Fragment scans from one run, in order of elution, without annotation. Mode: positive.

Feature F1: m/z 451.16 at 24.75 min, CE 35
mz,intensity
131.19,141
133.22,198
167.26,111
173.19,157
191.28,327
194.94,110
208.90,999
283.02,111
288.59,139
289.23,244
303.39,134
306.08,391
323.21,169
347.38,132
360.44,117
363.14,479
363.81,429
365.83,363
379.29,140
383.51,123
405.21,173
411.84,480
419.22,217
421.86,172
432.62,171
433.54,511
435.32,207
443.00,205

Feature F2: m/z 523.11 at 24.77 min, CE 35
mz,intensity
347.09,999

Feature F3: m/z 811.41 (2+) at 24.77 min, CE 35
mz,intensity
666.16,131
666.80,40
679.75,68
680.42,434
681.42,33
723.00,161
728.07,75
736.88,999
788.57,196
793.61,96
1066.52,60
1164.61,80
1165.56,159
1166.65,50
1222.52,66

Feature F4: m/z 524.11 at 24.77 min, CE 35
mz,intensity
347.10,822
348.10,999

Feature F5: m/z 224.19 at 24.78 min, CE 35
mz,intensity
150.34,36
154.18,94
164.88,204
175.11,39
178.27,294
181.17,51
182.44,41
183.07,417
193.19,101
196.12,71
197.26,45
201.14,53
205.96,115
207.11,999
208.01,369

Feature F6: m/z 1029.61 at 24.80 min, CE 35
mz,intensity
965.63,301
966.51,119
973.13,122
986.13,114
986.95,334
988.23,132
988.94,147
990.42,410
991.58,224
992.63,191
993.39,202
994.27,306
995.19,226
996.09,999
997.64,168
998.48,137
1001.06,936
1002.27,492
1003.12,131
1005.08,602
1005.89,169
1007.20,386
1008.36,920
1009.87,427
1010.75,342
1011.64,112
1012.70,652
1014.39,343

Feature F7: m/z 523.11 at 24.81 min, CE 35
mz,intensity
347.06,999

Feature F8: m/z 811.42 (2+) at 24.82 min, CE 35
mz,intensity
666.27,141
666.99,59
680.30,690
722.85,145
727.83,54
728.59,41
736.42,258
737.07,999
788.45,199
793.34,46
794.10,88
995.46,33
1065.47,42
1066.45,71
1164.49,70
1165.48,206
1166.49,67
1221.56,41
1222.55,72
1223.52,36

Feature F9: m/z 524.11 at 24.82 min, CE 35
mz,intensity
347.12,999
348.14,805

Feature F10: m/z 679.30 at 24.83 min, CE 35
mz,intensity
401.26,49
464.18,182
490.17,126
507.94,66
522.16,335
587.23,30
611.18,76
629.19,139
642.96,63
647.26,999
661.12,43

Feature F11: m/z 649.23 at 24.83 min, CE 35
mz,intensity
191.12,73
237.32,77
249.07,550
259.41,160
261.18,184
273.31,148
291.15,202
309.20,102
315.39,132
370.87,77
383.30,231
389.32,143
427.29,275
436.94,637
437.56,126
446.94,390
454.89,999
469.11,191
471.80,133
519.78,116
545.10,355
553.11,238
563.25,189
601.46,223
605.31,613
613.30,116
618.74,179
631.09,638

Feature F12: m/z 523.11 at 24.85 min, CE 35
mz,intensity
347.11,999

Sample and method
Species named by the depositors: Spinacia oleracea
MS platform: LTQ-FT (Thermo Fisher Scientific)
Sample: tissue: leaf; organism: Spinacia oleracea; cultivar: Kurohaminstarland
Data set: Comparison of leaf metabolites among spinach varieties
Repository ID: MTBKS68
